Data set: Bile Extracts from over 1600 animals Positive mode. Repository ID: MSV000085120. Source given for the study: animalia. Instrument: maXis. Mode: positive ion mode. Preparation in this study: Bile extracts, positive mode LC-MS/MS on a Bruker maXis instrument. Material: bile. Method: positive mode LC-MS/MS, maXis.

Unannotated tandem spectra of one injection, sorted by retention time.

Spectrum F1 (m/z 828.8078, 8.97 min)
Peak  m/z (Th)  INTENSITY
1  158.9644  278
2  174.9545  58
3  200.9555  202
4  216.9223  374
5  218.9174  144
6  226.9529  999
7  294.9356  51
8  295.9532  54
9  336.9022  78
10  352.8861  214
11  354.8941  50
12  362.9276  91
13  417.9870  48
14  420.8780  81
15  422.8837  97
16  430.9092  85
17  556.8384  66
18  768.7161  50

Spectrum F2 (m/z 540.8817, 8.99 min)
Peak  m/z (Th)  INTENSITY
1  134.9992  133
2  158.9657  115
3  184.8920  42
4  200.9496  999
5  206.8892  46
6  218.9176  78
7  226.9491  64
8  256.2535  84
9  269.9892  39
10  538.5317  46

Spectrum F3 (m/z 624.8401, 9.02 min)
Peak  m/z (Th)  INTENSITY
1  158.9655  65
2  200.9507  58
3  216.9179  138
4  218.9178  31
5  226.9505  180
6  352.8951  30
7  393.9619  43
8  413.9734  41
9  455.9713  28
10  457.9795  29
11  475.9993  24
12  477.9885  37
13  478.9859  27
14  540.0104  156
15  558.0217  72
16  621.8848  26
17  622.0272  999
18  623.0322  213

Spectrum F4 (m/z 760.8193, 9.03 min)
Peak  m/z (Th)  INTENSITY
1  146.9154  46
2  158.9612  117
3  184.0706  820
4  200.9471  179
5  216.8805  77
6  216.9184  501
7  217.9295  64
8  218.9156  147
9  226.8868  54
10  226.9509  999
11  294.9385  103
12  352.8544  87
13  352.8871  164
14  362.9156  58
15  420.8826  151
16  430.9123  148
17  446.9004  46
18  460.8697  46

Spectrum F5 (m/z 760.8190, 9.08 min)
Peak  m/z (Th)  INTENSITY
1  158.9606  284
2  184.0728  602
3  200.9537  267
4  216.8866  86
5  216.9207  519
6  218.9232  100
7  226.9470  999
8  227.9406  57
9  231.9268  58
10  232.9003  62
11  352.8082  58
12  352.8934  136
13  354.8907  101
14  362.9133  106
15  420.8701  96
16  422.8737  98
17  430.9063  68
18  473.8930  66

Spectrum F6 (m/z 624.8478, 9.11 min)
Peak  m/z (Th)  INTENSITY
1  158.9660  116
2  200.9470  47
3  216.9212  130
4  218.9140  35
5  226.9510  119
6  351.9536  39
7  413.9653  34
8  415.9709  30
9  455.9636  34
10  476.0034  33
11  477.9842  66
12  540.0092  140
13  541.0086  32
14  558.0208  51
15  621.8544  34
16  622.0281  999
17  622.9756  62
18  623.0271  214

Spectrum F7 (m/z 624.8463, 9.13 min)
Peak  m/z (Th)  INTENSITY
1  158.9596  95
2  216.9210  120
3  218.9197  41
4  226.9484  231
5  294.9466  25
6  393.9713  45
7  413.9877  24
8  415.9696  56
9  455.9849  30
10  475.9973  45
11  477.9801  83
12  540.0085  144
13  557.9921  37
14  621.8393  26
15  621.8917  38
16  622.0298  999
17  622.9982  114
18  623.0435  151

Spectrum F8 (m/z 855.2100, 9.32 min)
Peak  m/z (Th)  INTENSITY
1  135.0058  45
2  158.9644  45
3  200.9525  82
4  216.9154  101
5  225.0435  44
6  226.9442  186
7  284.9165  41
8  297.0658  50
9  299.0773  42
10  310.8869  44
11  310.9203  61
12  356.0601  60
13  358.0664  42
14  361.0190  43
15  378.9001  40
16  380.9539  47
17  432.0991  41
18  855.2143  999

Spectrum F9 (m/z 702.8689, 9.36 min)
Peak  m/z (Th)  INTENSITY
1  135.0072  22
2  158.9634  246
3  174.9530  29
4  200.9539  74
5  216.9187  32
6  226.9498  999
7  227.9507  31
8  232.8978  23
9  261.0215  22
10  294.9446  37
11  336.9183  35
12  362.8625  25
13  362.9274  105
14  370.9561  25
15  378.8126  29
16  388.8632  24
17  430.9160  30
18  504.8850  22

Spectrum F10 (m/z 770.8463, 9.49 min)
Peak  m/z (Th)  INTENSITY
1  158.9619  177
2  200.9447  114
3  216.9201  84
4  218.9170  39
5  226.9019  71
6  226.9494  999
7  227.9529  81
8  228.9492  44
9  257.9097  31
10  264.2688  78
11  294.9365  50
12  310.9222  31
13  362.9267  193
14  364.9579  39
15  430.8697  34
16  430.9130  98
17  462.2542  37
18  498.8969  51

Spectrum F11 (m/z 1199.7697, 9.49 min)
Peak  m/z (Th)  INTENSITY
1  138.0182  43
2  158.9641  156
3  200.9540  55
4  216.9087  54
5  226.9491  365
6  227.9525  49
7  312.0383  65
8  336.9052  44
9  362.9193  90
10  430.8952  64
11  447.8983  47
12  490.8549  43
13  498.9024  56
14  516.9338  49
15  556.8552  43
16  560.5104  43
17  718.7957  63
18  1199.7655  999

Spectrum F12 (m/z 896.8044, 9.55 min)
Peak  m/z (Th)  INTENSITY
1  158.9463  115
2  158.9682  133
3  200.9520  184
4  216.9229  477
5  218.9170  156
6  226.9472  999
7  227.9546  91
8  242.9420  107
9  294.9389  148
10  336.9327  82
11  352.8895  353
12  362.9273  186
13  420.8801  352
14  488.8578  90
15  498.8943  80
16  556.8719  87
17  558.8569  85
18  562.4489  67

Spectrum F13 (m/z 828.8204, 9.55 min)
Peak  m/z (Th)  INTENSITY
1  158.9598  216
2  200.9514  132
3  216.9203  365
4  218.8943  73
5  218.9160  123
6  226.9000  86
7  226.9496  999
8  268.9573  55
9  270.9674  84
10  284.8980  58
11  284.9208  89
12  336.9386  63
13  352.8905  104
14  354.8914  104
15  362.9241  261
16  420.8860  249
17  430.9034  70
18  488.8784  103

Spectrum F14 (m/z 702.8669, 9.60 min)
Peak  m/z (Th)  INTENSITY
1  158.9643  376
2  190.9099  22
3  192.9194  20
4  200.9476  36
5  216.9115  22
6  216.9385  39
7  226.8809  26
8  226.9510  999
9  227.9516  53
10  228.9637  22
11  234.9455  22
12  284.0211  22
13  294.9344  70
14  362.9136  111
15  430.8822  21
16  430.9134  36
17  646.3665  31
18  699.5833  27

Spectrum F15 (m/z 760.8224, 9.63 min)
Peak  m/z (Th)  INTENSITY
1  158.9619  323
2  184.0698  57
3  200.9469  203
4  216.9226  639
5  218.9214  294
6  226.9486  999
7  227.9346  47
8  282.9629  48
9  284.9116  85
10  294.8960  67
11  294.9189  62
12  336.9325  44
13  337.9036  45
14  352.8948  202
15  362.9157  50
16  420.8670  92
17  422.8771  69
18  472.9033  80

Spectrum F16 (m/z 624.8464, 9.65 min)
Peak  m/z (Th)  INTENSITY
1  158.9628  221
2  175.0344  42
3  200.9543  113
4  216.9197  499
5  218.9146  69
6  226.9474  480
7  290.8992  35
8  352.9032  40
9  352.9416  50
10  393.9880  38
11  455.9951  85
12  477.9852  40
13  494.0036  57
14  539.9694  62
15  540.0127  98
16  558.0075  61
17  622.0289  999
18  623.0321  219

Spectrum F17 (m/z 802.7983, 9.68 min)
Peak  m/z (Th)  INTENSITY
1  135.0058  43
2  158.9639  239
3  200.9520  350
4  201.0235  41
5  216.9291  68
6  226.9521  999
7  227.9661  57
8  268.9241  42
9  270.9747  118
10  294.9340  72
11  310.9122  41
12  336.8958  41
13  336.9286  156
14  361.2984  46
15  362.9093  61
16  394.8954  57
17  396.8723  47
18  430.9140  221

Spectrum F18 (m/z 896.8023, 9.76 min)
Peak  m/z (Th)  INTENSITY
1  158.9658  170
2  200.9511  98
3  216.9130  327
4  218.9039  120
5  226.8798  70
6  226.9500  999
7  270.9851  139
8  284.9095  90
9  294.9308  130
10  352.8086  68
11  352.8963  443
12  354.8993  127
13  362.9260  208
14  420.8848  373
15  421.9006  113
16  488.8548  217
17  556.8581  145
18  608.8636  66

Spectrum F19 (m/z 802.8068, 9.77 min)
Peak  m/z (Th)  INTENSITY
1  135.0042  124
2  158.9605  213
3  174.9558  81
4  200.9521  454
5  216.9214  238
6  226.9497  999
7  256.9691  90
8  270.9776  385
9  271.9913  66
10  326.8902  109
11  328.8930  90
12  336.9354  181
13  362.8882  74
14  362.9302  146
15  430.9183  87
16  462.8849  67
17  554.7454  64
18  566.8976  71

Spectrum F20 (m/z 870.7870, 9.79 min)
Peak  m/z (Th)  INTENSITY
1  158.9628  243
2  200.9533  380
3  216.9267  95
4  226.9484  999
5  258.8962  72
6  268.9642  71
7  270.9743  106
8  294.9422  70
9  336.9232  108
10  362.9232  183
11  394.8626  92
12  396.8830  98
13  396.9190  80
14  420.8961  73
15  430.9150  148
16  462.8502  96
17  462.8905  105
18  464.9294  95

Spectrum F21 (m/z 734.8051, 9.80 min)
Peak  m/z (Th)  INTENSITY
1  134.0100  89
2  134.9715  51
3  134.9998  174
4  158.9625  318
5  190.9155  59
6  200.9508  467
7  216.9175  47
8  226.8793  72
9  226.9512  999
10  258.9027  68
11  260.9560  78
12  270.9660  92
13  294.9235  75
14  310.9282  51
15  362.9260  103
16  404.9340  47
17  420.8979  63
18  462.8625  52

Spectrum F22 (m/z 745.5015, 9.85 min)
Peak  m/z (Th)  INTENSITY
1  135.0009  270
2  158.9570  166
3  184.0717  52
4  200.9508  999
5  216.9335  94
6  218.9144  63
7  226.9506  469
8  230.0112  61
9  244.9654  95
10  269.9901  82
11  270.9766  230
12  303.9964  54
13  336.9216  268
14  337.9295  69
15  338.9535  88
16  404.9063  71
17  685.4442  154
18  686.4449  80

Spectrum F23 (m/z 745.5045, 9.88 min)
Peak  m/z (Th)  INTENSITY
1  135.0009  71
2  158.9617  247
3  177.9821  56
4  200.9520  999
5  216.9196  258
6  218.9138  87
7  226.9464  269
8  268.9278  57
9  269.9741  62
10  270.9777  297
11  336.9262  305
12  354.8719  63
13  404.9220  117
14  430.9052  93
15  450.9752  54
16  471.9941  59
17  472.9047  81
18  685.4307  120

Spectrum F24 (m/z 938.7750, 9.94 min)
Peak  m/z (Th)  INTENSITY
1  158.9618  147
2  175.0336  64
3  176.0638  66
4  200.9509  316
5  216.9239  199
6  226.9491  999
7  270.9782  232
8  294.9433  69
9  336.8807  69
10  336.9212  116
11  352.8875  115
12  362.9254  261
13  394.8835  140
14  396.8933  68
15  404.9082  100
16  430.9075  159
17  462.8698  116
18  464.9097  100

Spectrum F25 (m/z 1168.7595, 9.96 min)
Peak  m/z (Th)  INTENSITY
1  158.9651  304
2  200.9495  91
3  216.9215  94
4  226.9533  999
5  294.9346  100
6  352.9081  84
7  362.9246  425
8  420.8847  172
9  422.8823  68
10  430.9143  119
11  488.8620  115
12  556.8652  100
13  608.8623  88
14  624.8556  76
15  626.8478  78
16  685.4019  83
17  692.8358  119
18  760.8058  86

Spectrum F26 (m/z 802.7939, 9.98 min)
Peak  m/z (Th)  INTENSITY
1  135.0072  40
2  158.9608  203
3  160.9656  41
4  200.9547  275
5  216.9183  85
6  218.9120  60
7  226.9518  999
8  227.9552  50
9  260.9384  52
10  270.9700  190
11  326.0010  43
12  326.8979  78
13  336.9266  106
14  362.9302  104
15  394.8497  55
16  394.8866  56
17  396.9229  55
18  430.9111  119

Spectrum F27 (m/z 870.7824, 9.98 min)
Peak  m/z (Th)  INTENSITY
1  135.0060  74
2  158.9650  147
3  200.9525  234
4  216.9107  80
5  226.9485  999
6  227.9536  79
7  258.9056  73
8  270.9721  210
9  294.9164  92
10  336.9257  98
11  352.9013  81
12  362.9223  135
13  430.9179  185
14  462.8748  65
15  463.2050  75
16  498.8891  88
17  530.8545  109
18  598.8372  68

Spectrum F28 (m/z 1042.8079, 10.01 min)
Peak  m/z (Th)  INTENSITY
1  158.9613  273
2  200.9439  136
3  216.9224  108
4  218.9118  74
5  226.9521  999
6  227.9422  73
7  294.9196  123
8  352.9048  140
9  362.9233  614
10  364.9213  84
11  365.8913  82
12  430.9135  671
13  431.9116  98
14  498.8286  85
15  498.9095  198
16  540.8948  86
17  566.8868  197
18  634.8272  113

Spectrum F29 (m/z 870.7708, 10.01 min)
Peak  m/z (Th)  INTENSITY
1  158.9640  256
2  200.9449  123
3  216.9225  75
4  226.9487  999
5  227.9519  83
6  270.9715  125
7  294.9307  60
8  324.9013  73
9  326.8833  53
10  336.9147  77
11  362.9255  254
12  396.8868  57
13  396.9183  47
14  430.8652  63
15  430.9132  92
16  462.8706  85
17  464.8755  67
18  472.8922  70

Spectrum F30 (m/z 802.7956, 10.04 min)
Peak  m/z (Th)  INTENSITY
1  135.0038  97
2  158.9612  265
3  186.9891  46
4  190.9235  70
5  200.9511  288
6  216.9155  88
7  226.9501  999
8  252.2634  62
9  264.2696  103
10  270.9743  85
11  294.9339  40
12  326.8833  41
13  326.9095  46
14  336.9235  69
15  362.9261  144
16  392.8916  42
17  430.9084  82
18  515.8964  46

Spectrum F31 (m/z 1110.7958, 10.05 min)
Peak  m/z (Th)  INTENSITY
1  158.9618  161
2  200.9560  87
3  216.9118  78
4  218.9196  87
5  226.9505  999
6  228.9593  59
7  294.9326  123
8  336.9074  87
9  362.8748  104
10  362.9204  258
11  430.8343  63
12  430.9073  430
13  431.9172  77
14  498.9002  232
15  566.8914  237
16  598.8491  65
17  634.8677  151
18  702.8536  102

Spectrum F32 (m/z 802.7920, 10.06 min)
Peak  m/z (Th)  INTENSITY
1  158.9636  161
2  200.9256  79
3  200.9533  202
4  216.9188  142
5  226.9066  53
6  226.9493  999
7  256.9110  41
8  260.9366  57
9  264.2682  68
10  270.9754  95
11  294.9290  64
12  336.9253  51
13  362.9104  89
14  362.9302  129
15  394.8744  51
16  416.0233  49
17  430.9220  62
18  431.9379  41

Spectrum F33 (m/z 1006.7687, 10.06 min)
Peak  m/z (Th)  INTENSITY
1  134.9993  108
2  158.9657  199
3  200.9517  210
4  216.9161  180
5  218.9262  104
6  226.9511  999
7  270.9818  250
8  336.9325  65
9  362.9198  277
10  392.8856  77
11  428.9379  63
12  430.9012  290
13  462.8655  117
14  470.8104  65
15  474.9129  78
16  498.9194  77
17  530.8578  67
18  598.8596  80

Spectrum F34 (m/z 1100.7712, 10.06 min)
Peak  m/z (Th)  INTENSITY
1  158.9653  143
2  200.9409  80
3  216.9232  146
4  226.9084  74
5  226.9496  999
6  294.9264  126
7  352.8504  63
8  352.8972  96
9  362.9245  106
10  404.9041  62
11  420.8802  209
12  422.8720  83
13  430.9112  187
14  488.8773  126
15  490.8731  70
16  556.8712  145
17  624.8040  68
18  692.8290  109

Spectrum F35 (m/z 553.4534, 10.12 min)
Peak  m/z (Th)  INTENSITY
1  149.0111  54
2  158.9597  357
3  213.0081  60
4  216.8978  93
5  216.9229  317
6  226.9486  335
7  252.9654  56
8  280.9905  67
9  284.9900  55
10  550.4802  82
11  550.5103  80
12  550.6262  281
13  551.6235  353
14  553.4531  999

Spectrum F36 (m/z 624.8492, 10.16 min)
Peak  m/z (Th)  INTENSITY
1  158.9405  65
2  158.9631  359
3  200.9485  77
4  216.8655  67
5  216.9219  474
6  218.9158  86
7  226.9126  98
8  226.9488  798
9  311.2926  68
10  393.9174  58
11  413.9741  88
12  475.9914  63
13  477.9841  76
14  539.9987  232
15  558.0186  100
16  621.9031  103
17  622.0253  999
18  623.0278  202

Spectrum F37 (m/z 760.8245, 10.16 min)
Peak  m/z (Th)  INTENSITY
1  135.0023  50
2  158.9642  315
3  184.0718  48
4  200.9524  223
5  216.9200  377
6  217.9118  38
7  218.9230  149
8  226.9517  999
9  228.9554  49
10  270.9775  61
11  294.9291  89
12  337.9384  42
13  352.8891  125
14  354.9054  50
15  362.9155  129
16  420.8855  85
17  430.9138  37
18  472.8996  38

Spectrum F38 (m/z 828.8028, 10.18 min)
Peak  m/z (Th)  INTENSITY
1  158.9605  135
2  200.9532  99
3  216.9219  431
4  218.9183  118
5  226.9499  999
6  227.9528  52
7  286.9003  72
8  294.9248  56
9  301.1204  65
10  352.8929  163
11  354.8886  79
12  362.9078  103
13  362.9293  135
14  404.9026  54
15  420.8378  75
16  420.8848  257
17  430.9052  65
18  488.8732  120

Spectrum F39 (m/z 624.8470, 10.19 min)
Peak  m/z (Th)  INTENSITY
1  158.9630  463
2  200.9540  198
3  216.8605  66
4  216.9196  478
5  218.9195  78
6  226.9221  188
7  226.9513  727
8  294.9385  74
9  331.9512  62
10  333.9554  74
11  352.9026  82
12  393.9646  79
13  455.9882  76
14  540.0012  283
15  558.0224  111
16  621.9269  183
17  622.0289  999
18  623.0206  209

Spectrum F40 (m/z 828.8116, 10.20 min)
Peak  m/z (Th)  INTENSITY
1  158.9621  100
2  200.9534  93
3  216.9203  312
4  218.9215  151
5  226.9505  999
6  284.9078  53
7  294.9325  54
8  301.1418  90
9  352.8920  242
10  354.8746  73
11  354.9049  72
12  362.8952  44
13  362.9316  86
14  420.8847  206
15  422.8868  47
16  430.8997  80
17  488.8788  71
18  556.8583  66

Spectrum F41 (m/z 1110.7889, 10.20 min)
Peak  m/z (Th)  INTENSITY
1  158.9612  128
2  200.9484  71
3  226.9530  999
4  227.9508  64
5  294.9350  75
6  336.9315  69
7  362.8754  72
8  362.9283  533
9  430.9140  475
10  431.8783  94
11  498.8956  153
12  499.9044  70
13  566.8813  126
14  567.9086  66
15  634.8656  164
16  702.8772  112
17  768.7896  66
18  838.8396  68

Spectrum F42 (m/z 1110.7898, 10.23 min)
Peak  m/z (Th)  INTENSITY
1  200.9337  81
2  226.9504  999
3  270.9751  67
4  294.9426  132
5  336.8766  77
6  336.9267  70
7  362.9217  507
8  398.2465  66
9  430.9104  579
10  432.9316  66
11  498.9008  342
12  499.8977  67
13  566.8923  161
14  634.8231  62
15  634.8770  244
16  692.7964  66
17  702.8795  109
18  770.8386  109

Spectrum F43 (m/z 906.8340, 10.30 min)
Peak  m/z (Th)  INTENSITY
1  158.9653  99
2  200.9501  36
3  216.9055  27
4  226.9494  999
5  227.9532  39
6  228.9549  28
7  270.9728  23
8  294.9287  73
9  297.9905  23
10  352.8985  30
11  362.8706  41
12  362.9244  345
13  363.9224  30
14  430.9124  288
15  498.8852  65
16  540.8937  26
17  566.8348  26
18  566.8728  24

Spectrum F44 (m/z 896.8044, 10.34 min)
Peak  m/z (Th)  INTENSITY
1  158.9546  90
2  200.9436  81
3  216.8703  75
4  216.9247  452
5  218.9223  69
6  226.9524  999
7  294.9333  159
8  352.8998  251
9  354.8872  65
10  362.9120  156
11  420.8862  294
12  422.8816  112
13  430.8863  57
14  430.9240  110
15  488.8578  89
16  489.7983  53
17  556.8553  59
18  713.4848  56

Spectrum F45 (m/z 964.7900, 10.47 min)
Peak  m/z (Th)  INTENSITY
1  158.9661  247
2  216.9210  320
3  218.9120  89
4  226.9507  999
5  227.9543  70
6  270.9768  108
7  294.9106  73
8  336.9270  93
9  352.8997  293
10  354.8936  163
11  362.8991  116
12  362.9274  346
13  420.8856  374
14  422.8853  200
15  430.9136  207
16  488.8506  71
17  488.8777  74
18  490.8780  99

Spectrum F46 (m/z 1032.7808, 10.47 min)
Peak  m/z (Th)  INTENSITY
1  158.9567  183
2  216.9237  138
3  218.9150  99
4  226.9526  999
5  270.9825  183
6  294.9437  118
7  352.8980  261
8  354.8994  138
9  362.9302  281
10  420.8889  364
11  422.8916  219
12  430.9126  199
13  488.8807  163
14  490.8752  100
15  498.9084  161
16  556.8566  175
17  624.8309  141
18  692.8370  109

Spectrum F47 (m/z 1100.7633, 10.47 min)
Peak  m/z (Th)  INTENSITY
1  158.9640  289
2  200.9527  156
3  216.9274  107
4  226.9526  999
5  294.9361  197
6  336.9258  107
7  352.8911  118
8  362.9261  274
9  420.8873  221
10  430.9100  261
11  488.8692  200
12  490.8746  154
13  556.8672  187
14  624.8538  134
15  692.7341  99
16  692.8336  99
17  693.8655  106
18  694.8301  107

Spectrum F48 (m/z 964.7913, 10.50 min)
Peak  m/z (Th)  INTENSITY
1  158.9621  144
2  200.9484  125
3  216.9155  123
4  226.9079  72
5  226.9514  999
6  227.9527  83
7  284.9899  71
8  336.9034  56
9  352.9033  192
10  362.9255  113
11  420.8859  196
12  422.8736  66
13  430.9125  136
14  488.8722  82
15  490.8585  73
16  556.8098  68
17  556.8649  62
18  626.8380  61

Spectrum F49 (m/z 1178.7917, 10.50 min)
Peak  m/z (Th)  INTENSITY
1  158.9634  263
2  200.9491  88
3  216.9199  69
4  226.9500  999
5  227.9537  80
6  294.9427  120
7  362.9273  460
8  430.9059  390
9  498.9022  327
10  566.8402  94
11  566.8765  95
12  567.8746  77
13  634.8544  172
14  634.8927  146
15  702.7856  69
16  702.8564  129
17  770.8574  121
18  838.8518  76

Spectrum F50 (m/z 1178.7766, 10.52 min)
Peak  m/z (Th)  INTENSITY
1  158.9561  58
2  226.9511  999
3  245.0609  57
4  294.9308  170
5  327.2046  52
6  336.9194  68
7  362.9279  288
8  430.9113  548
9  434.9509  54
10  498.8931  241
11  499.8897  53
12  566.8783  265
13  567.8983  91
14  634.8313  63
15  634.8819  179
16  702.8650  152
17  770.8537  187
18  771.8380  68

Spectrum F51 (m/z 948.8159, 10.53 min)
Peak  m/z (Th)  INTENSITY
1  158.9586  283
2  200.9507  732
3  216.9214  121
4  226.9489  999
5  243.9443  120
6  269.9896  110
7  270.9755  146
8  336.8807  119
9  336.9222  655
10  362.9246  162
11  404.8839  85
12  404.9211  271
13  406.9535  162
14  430.9043  90
15  472.8886  186
16  474.9401  114
17  540.8743  77
18  608.8703  87

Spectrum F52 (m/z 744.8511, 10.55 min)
Peak  m/z (Th)  INTENSITY
1  134.9999  203
2  158.9396  63
3  158.9615  122
4  200.9497  999
5  201.9622  44
6  216.9202  91
7  218.9138  57
8  226.9491  363
9  243.9392  44
10  270.9774  237
11  285.9499  47
12  336.9263  247
13  338.9678  53
14  362.9161  59
15  373.1104  48
16  405.9705  50
17  430.9066  52
18  484.9733  45

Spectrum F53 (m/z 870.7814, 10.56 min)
Peak  m/z (Th)  INTENSITY
1  132.9876  52
2  158.9628  190
3  200.9517  176
4  216.9016  60
5  216.9205  67
6  226.9504  999
7  227.9523  44
8  228.9583  45
9  270.9708  53
10  294.8984  70
11  294.9386  64
12  336.9261  93
13  362.9230  161
14  394.8927  77
15  420.8919  47
16  430.9173  113
17  498.8971  47
18  868.6736  46

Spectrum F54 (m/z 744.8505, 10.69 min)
Peak  m/z (Th)  INTENSITY
1  135.0016  195
2  176.0644  82
3  200.9512  999
4  201.9584  107
5  216.9249  156
6  218.9233  50
7  226.9471  391
8  238.9223  49
9  268.9297  51
10  269.9851  59
11  270.9198  54
12  270.9446  89
13  270.9732  398
14  336.9306  305
15  362.9278  84
16  404.9147  84
17  430.9160  51
18  472.8973  74

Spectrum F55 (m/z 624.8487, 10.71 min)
Peak  m/z (Th)  INTENSITY
1  149.0157  48
2  158.9608  317
3  200.9503  156
4  216.9255  366
5  218.9204  148
6  226.9142  111
7  226.9492  493
8  270.9553  52
9  351.9640  50
10  393.9567  59
11  475.9934  54
12  477.9898  61
13  539.9473  69
14  539.9942  206
15  558.0148  55
16  621.9459  133
17  622.0268  999
18  623.0235  189

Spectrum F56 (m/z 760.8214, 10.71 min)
Peak  m/z (Th)  INTENSITY
1  158.9636  199
2  162.0469  51
3  200.9523  156
4  216.8881  68
5  216.9202  418
6  217.9279  53
7  218.9180  145
8  226.9506  999
9  227.9517  51
10  270.9784  44
11  284.9124  61
12  284.9938  52
13  294.9417  52
14  352.9059  78
15  354.8901  67
16  362.9323  47
17  420.8807  116
18  430.9091  59

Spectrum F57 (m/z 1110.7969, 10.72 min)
Peak  m/z (Th)  INTENSITY
1  158.9611  185
2  226.9504  999
3  294.9385  145
4  336.9192  82
5  362.8472  75
6  362.8778  203
7  362.9186  503
8  363.9271  110
9  420.8815  65
10  430.8252  124
11  430.9117  730
12  431.9128  112
13  488.8673  73
14  498.8964  425
15  566.8414  61
16  566.8911  282
17  634.8738  236
18  702.8583  132

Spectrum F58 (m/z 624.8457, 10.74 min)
Peak  m/z (Th)  INTENSITY
1  135.0004  65
2  158.9630  288
3  162.0514  66
4  167.9978  70
5  200.9520  128
6  216.9209  388
7  218.9176  138
8  226.9492  586
9  227.9563  72
10  336.9186  63
11  455.9963  78
12  476.0001  88
13  477.9904  93
14  540.0007  195
15  540.9862  60
16  621.8838  67
17  622.0204  999
18  623.0199  154

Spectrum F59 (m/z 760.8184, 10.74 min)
Peak  m/z (Th)  INTENSITY
1  135.0001  62
2  158.9629  307
3  159.9650  62
4  200.9450  174
5  216.9211  507
6  218.9200  105
7  226.9110  110
8  226.9513  999
9  227.9500  78
10  228.9589  49
11  270.9853  53
12  294.9303  92
13  352.8999  120
14  354.8835  66
15  362.9245  196
16  420.8800  128
17  422.8838  82
18  430.9140  67

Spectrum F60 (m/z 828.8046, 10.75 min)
Peak  m/z (Th)  INTENSITY
1  158.9638  170
2  176.0625  47
3  200.9509  122
4  216.9220  456
5  218.9146  97
6  226.8667  43
7  226.9485  999
8  227.9457  49
9  270.9655  69
10  294.9409  53
11  336.9248  78
12  352.8975  127
13  354.8909  89
14  362.9308  142
15  420.8884  144
16  422.8698  74
17  430.9044  111
18  626.7750  46

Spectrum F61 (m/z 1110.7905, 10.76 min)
Peak  m/z (Th)  INTENSITY
1  135.0041  66
2  158.9609  75
3  216.9239  87
4  226.9490  999
5  294.9392  129
6  362.9189  420
7  420.8673  61
8  430.9087  476
9  431.9185  93
10  498.8419  67
11  498.8979  512
12  566.8797  251
13  634.8783  176
14  702.7836  94
15  702.8606  146
16  770.7590  58
17  770.8266  67
18  838.8488  83

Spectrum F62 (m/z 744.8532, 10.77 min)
Peak  m/z (Th)  INTENSITY
1  130.9210  45
2  134.9982  113
3  141.9550  43
4  158.9629  140
5  200.9172  93
6  200.9504  999
7  216.9235  43
8  218.9290  56
9  226.9472  395
10  247.9076  46
11  256.9649  47
12  268.9712  81
13  270.9696  311
14  294.9402  54
15  336.9263  343
16  404.9096  86
17  472.9568  49
18  474.9354  45

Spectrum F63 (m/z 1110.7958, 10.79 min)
Peak  m/z (Th)  INTENSITY
1  158.9623  245
2  176.9726  61
3  200.9508  84
4  216.9278  54
5  226.8865  68
6  226.9512  999
7  294.9265  137
8  362.8479  73
9  362.9239  617
10  363.9241  65
11  430.9107  583
12  472.8986  58
13  498.9051  295
14  566.8876  306
15  634.8510  146
16  634.8863  205
17  702.8608  125
18  770.8347  115

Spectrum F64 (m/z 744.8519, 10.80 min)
Peak  m/z (Th)  INTENSITY
1  134.0240  67
2  135.0004  244
3  158.9592  165
4  200.9517  999
5  202.9957  81
6  226.9507  404
7  267.0666  42
8  268.9441  46
9  269.9883  59
10  270.9468  91
11  270.9843  357
12  336.9241  370
13  394.8629  46
14  404.8832  85
15  404.9250  47
16  406.8870  71
17  437.9318  45
18  447.8806  47

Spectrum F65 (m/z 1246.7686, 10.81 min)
Peak  m/z (Th)  INTENSITY
1  226.9040  117
2  226.9498  999
3  270.9781  106
4  294.9349  93
5  362.9245  443
6  363.9307  92
7  430.8960  406
8  430.9196  346
9  498.9023  247
10  566.8825  397
11  598.8398  121
12  634.8680  280
13  702.8517  270
14  770.7709  116
15  770.8209  129
16  838.8060  132
17  906.8340  109
18  974.8016  99

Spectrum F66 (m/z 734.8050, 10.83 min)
Peak  m/z (Th)  INTENSITY
1  132.9830  44
2  134.9917  54
3  158.9637  289
4  176.0667  48
5  200.9535  149
6  218.9225  43
7  226.9142  103
8  226.9509  999
9  227.9542  61
10  256.9189  37
11  270.9297  49
12  270.9760  109
13  277.9962  35
14  294.9481  101
15  362.9175  175
16  379.8721  33
17  430.9068  99
18  668.5984  36

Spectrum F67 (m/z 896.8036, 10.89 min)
Peak  m/z (Th)  INTENSITY
1  135.0032  79
2  158.9581  171
3  200.9555  145
4  216.9248  430
5  218.9171  101
6  226.8372  81
7  226.9505  999
8  243.9389  80
9  270.9792  143
10  294.9360  87
11  352.8886  194
12  362.9261  174
13  420.8774  175
14  422.8685  75
15  430.8827  93
16  430.9218  156
17  488.8782  119
18  556.8266  75

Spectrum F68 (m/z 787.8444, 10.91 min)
Peak  m/z (Th)  INTENSITY
1  134.9951  75
2  158.9603  203
3  159.9588  86
4  176.0669  94
5  200.9512  148
6  226.9492  999
7  243.9398  162
8  244.9838  86
9  310.9121  86
10  312.0409  87
11  362.8981  77
12  362.9330  99
13  378.9043  84
14  379.9196  75
15  430.9168  90
16  449.1887  70
17  474.9409  70
18  500.9375  70

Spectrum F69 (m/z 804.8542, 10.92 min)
Peak  m/z (Th)  INTENSITY
1  158.9592  126
2  200.9485  43
3  216.9218  47
4  226.9504  999
5  227.9490  80
6  269.9878  38
7  270.9777  155
8  294.9115  46
9  294.9445  84
10  362.9147  272
11  430.9199  183
12  447.9100  37
13  463.2099  37
14  498.8690  50
15  498.9067  46
16  501.9776  37
17  532.9768  43
18  566.8836  75

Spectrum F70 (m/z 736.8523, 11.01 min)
Peak  m/z (Th)  INTENSITY
1  158.9630  83
2  200.9513  63
3  226.9490  999
4  227.9562  36
5  228.9427  51
6  270.9767  85
7  294.9260  131
8  326.8972  53
9  330.9415  28
10  362.9112  95
11  417.8303  31
12  430.9143  104
13  432.8858  30
14  466.9173  37
15  498.8719  38
16  566.8931  36
17  668.5785  31
18  692.5129  29

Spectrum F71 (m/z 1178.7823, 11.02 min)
Peak  m/z (Th)  INTENSITY
1  158.9622  416
2  226.9488  999
3  227.9446  83
4  270.9836  118
5  294.9283  123
6  362.8634  152
7  362.9261  508
8  430.9152  930
9  431.9186  132
10  472.9161  81
11  498.9005  466
12  499.9041  84
13  566.8851  453
14  634.8768  394
15  702.8659  314
16  770.8114  104
17  770.8676  140
18  906.7689  98

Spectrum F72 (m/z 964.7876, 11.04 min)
Peak  m/z (Th)  INTENSITY
1  158.9616  247
2  200.9504  150
3  216.9237  273
4  226.9473  999
5  227.9490  71
6  270.9730  104
7  294.9361  202
8  336.9298  155
9  352.9042  205
10  362.9143  145
11  420.8722  113
12  420.8926  144
13  430.8976  122
14  431.9034  109
15  472.8998  72
16  488.8786  124
17  498.9037  167
18  556.8505  81

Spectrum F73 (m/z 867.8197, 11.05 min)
Peak  m/z (Th)  INTENSITY
1  158.9410  108
2  158.9592  204
3  162.0342  44
4  176.0595  55
5  216.9181  85
6  226.9495  999
7  227.9527  86
8  256.9257  41
9  256.9688  45
10  294.9286  96
11  362.9226  141
12  392.8748  44
13  393.0342  42
14  422.9610  44
15  430.9024  105
16  460.8756  48
17  462.8820  45
18  498.8996  64

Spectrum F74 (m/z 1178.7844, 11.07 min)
Peak  m/z (Th)  INTENSITY
1  158.9650  187
2  226.9503  999
3  227.9540  89
4  294.9327  155
5  362.9231  564
6  430.8216  69
7  430.8595  130
8  430.9105  738
9  498.9085  450
10  566.8800  368
11  634.8624  326
12  702.8538  196
13  702.8831  198
14  703.8658  94
15  770.7879  108
16  770.8379  229
17  838.8367  80
18  906.8510  74
